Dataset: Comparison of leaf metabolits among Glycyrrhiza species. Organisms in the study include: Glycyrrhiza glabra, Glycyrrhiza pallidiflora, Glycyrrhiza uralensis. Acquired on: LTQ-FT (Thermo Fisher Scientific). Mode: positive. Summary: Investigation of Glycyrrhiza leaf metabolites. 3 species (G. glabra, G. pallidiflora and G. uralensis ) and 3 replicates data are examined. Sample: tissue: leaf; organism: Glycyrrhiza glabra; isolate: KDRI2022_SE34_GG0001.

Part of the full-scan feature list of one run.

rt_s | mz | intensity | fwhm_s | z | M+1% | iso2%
1738 | 376.038 | 2.0e5 | 20 | - | - | -
1742 | 473.202 | 2.0e5 | 13 | 1 | 25 | -
1744 | 449.108 | 1.6e5 | 11 | 1 | 24 | -
1745 | 665.172 | 3.3e5 | 13 | 1 | 24 | 5
1745 | 705.165 | 2.5e5 | 16 | 1 | 30 | 7
1756 | 688.214 | 2.6e5 | 12 | 1 | 24 | 5
1756 | 671.219 | 1.6e5 | 12 | 1 | 27 | -
1758 | 688.246 | 1.0e6 | 14 | 1 | 27 | 7
1758 | 693.201 | 6.9e5 | 12 | 1 | 35 | 7
1758 | 509.166 | 5.1e5 | 12 | 1 | 20 | 1
1758 | 693.169 | 1.5e5 | 12 | 1 | 34 | 8
1759 | 688.234 | 2.1e5 | 14 | 1 | 22 | 5
1769 | 376.038 | 1.8e5 | 19 | 1 | 20 | -
1775 | 535.145 | 1.7e5 | 11 | 1 | 19 | -
1780 | 651.156 | 1.5e5 | 12 | 1 | 45 | 8
1799 | 709.198 | 2.3e5 | 10 | 1 | 33 | -
1799 | 688.246 | 2.0e5 | 12 | 1 | 25 | 7
1799 | 693.201 | 1.7e5 | 12 | 1 | 32 | 5
1802 | 549.161 | 2.7e5 | 12 | 1 | 34 | -
1805 | 599.197 | 1.6e6 | 10 | 1 | 34 | 5
1805 | 621.180 | 4.2e5 | 10 | 1 | 29 | -
1805 | 599.174 | 3.5e5 | 9 | 1 | 30 | 4
1805 | 374.145 | 3.3e5 | 13 | 1 | 12 | -
1805 | 379.100 | 2.1e5 | 12 | 1 | 17 | -
1805 | 977.292 | 2.0e5 | 9 | 1 | 46 | 13
1812 | 1243.300 | 3.0e5 | 20 | 1 | 63 | 29
1813 | 376.038 | 1.9e5 | 51 | - | - | -
1815 | 611.173 | 7.1e5 | 16 | - | - | -
1815 | 203.723 | 1.6e5 | 8 | 3 | 19 | -
1817 | 305.578 | 1.8e5 | 11 | - | - | -
1818 | 305.574 | 2.6e5 | 16 | 2 | 48 | -
1820 | 611.161 | 1.3e7 | 11 | 1 | 22 | 3
1820 | 305.581 | 9.2e5 | 11 | - | - | -
1820 | 1221.318 | 4.2e5 | 16 | 1 | 61 | 25
1820 | 305.583 | 2.6e5 | 11 | 2 | 25 | -
1820 | 612.178 | 1.9e5 | 16 | 1 | 16 | 44
1820 | 203.723 | 1.8e5 | 8 | - | - | -
1826 | 633.143 | 5.6e5 | 24 | 1 | 19 | 5
1826 | 630.135 | 1.5e5 | 20 | 2 | 72 | -
1831 | 817.242 | 4.6e5 | 10 | 1 | 33 | 11
1835 | 503.249 | 2.0e5 | 13 | 1 | 22 | -
1835 | 543.242 | 1.7e5 | 13 | 1 | 21 | -
1840 | 641.172 | 3.3e5 | 12 | 1 | 25 | 4
1844 | 487.215 | 4.1e5 | 12 | 1 | 17 | -
1844 | 482.260 | 2.3e5 | 12 | 1 | 21 | -
1859 | 774.246 | 4.8e5 | 15 | 1 | 35 | 7
1859 | 757.220 | 2.2e5 | 13 | 1 | 27 | 8
1859 | 376.038 | 1.9e5 | 45 | 1 | 19 | -
1860 | 779.202 | 3.0e5 | 13 | 1 | 30 | 7
1867 | 583.203 | 4.6e5 | 10 | 1 | 26 | 4
1867 | 605.185 | 1.7e5 | 10 | 1 | 27 | -
1869 | 433.113 | 2.0e5 | 11 | 1 | 12 | -
1871 | 549.161 | 2.3e5 | 10 | 1 | 34 | -
1879 | 376.038 | 1.9e5 | 11 | 1 | 25 | -
1883 | 609.281 | 3.2e5 | 124 | 1 | 37 | 6
1906 | 465.103 | 2.8e5 | 5 | 1 | 24 | 3
1907 | 595.166 | 3.2e6 | 13 | 1 | 36 | 5
1907 | 617.148 | 6.7e5 | 15 | 1 | 24 | 5
1907 | 410.181 | 4.1e5 | 8 | 1 | 19 | -
1907 | 393.155 | 2.9e5 | 12 | 1 | 18 | -
1907 | 1211.307 | 2.0e5 | 11 | 1 | 50 | 16
1909 | 595.143 | 5.6e5 | 13 | 1 | 35 | 4
1910 | 595.178 | 2.7e5 | 15 | 1 | 29 | 59
1915 | 774.246 | 1.8e5 | 13 | 1 | 39 | -
1919 | 581.187 | 2.6e5 | 11 | 1 | 21 | -
1922 | 376.038 | 2.2e5 | 25 | - | - | -
1926 | 379.137 | 4.3e5 | 13 | 1 | 16 | -
1926 | 374.181 | 3.5e5 | 11 | 1 | 11 | -
1926 | 713.302 | 2.8e5 | 11 | 1 | 26 | 8
1926 | 735.284 | 1.7e5 | 11 | 1 | 38 | 12
1927 | 685.199 | 3.1e5 | 10 | 1 | 29 | 8
1929 | 572.234 | 2.9e5 | 14 | 1 | 33 | 4
1931 | 577.190 | 2.1e5 | 13 | 1 | 24 | -
1942 | 617.149 | 7.5e5 | 19 | 1 | 22 | 5
1942 | 614.140 | 1.7e5 | 7 | 2 | 55 | -
1945 | 1211.309 | 3.1e5 | 16 | 1 | 58 | 19
1945 | 376.038 | 2.2e5 | 47 | 1 | 18 | 77
1947 | 595.166 | 1.1e7 | 12 | 1 | 23 | 4
1947 | 297.583 | 7.4e5 | 10 | 1 | 1 | -
1947 | 297.586 | 2.0e5 | 10 | 2 | 62 | -
1947 | 298.079 | 1.4e5 | 16 | - | - | -
1948 | 1189.327 | 6.6e5 | 12 | 1 | 60 | 28
1948 | 297.577 | 2.6e5 | 15 | 2 | 45 | -
1948 | 596.160 | 2.3e5 | 13 | 1 | 24 | 5
1948 | 297.581 | 1.6e5 | 15 | 1 | 4 | -
1949 | 449.108 | 1.4e5 | 15 | 1 | 22 | -
1952 | 440.192 | 4.3e5 | 10 | 1 | 27 | -
1952 | 445.148 | 1.9e5 | 13 | 1 | 27 | -
1952 | 423.165 | 1.7e5 | 12 | 1 | 18 | -
1955 | 437.145 | 2.0e5 | 11 | 1 | 22 | -
1963 | 685.199 | 3.0e6 | 11 | 1 | 32 | 8
1963 | 685.167 | 9.4e5 | 11 | 1 | 28 | 6
1963 | 685.186 | 6.7e5 | 11 | 1 | 27 | 8
1963 | 1369.388 | 2.7e5 | 9 | 1 | 75 | 30
1963 | 342.591 | 2.5e5 | 11 | - | - | -
1963 | 378.035 | 1.8e5 | 205 | 1 | 18 | 37
1963 | 342.599 | 1.5e5 | 11 | 2 | 22 | -
1965 | 707.181 | 5.4e5 | 14 | 1 | 32 | 9
1965 | 707.146 | 1.4e5 | 12 | 1 | 24 | -
1971 | 625.167 | 2.4e5 | 15 | - | - | -
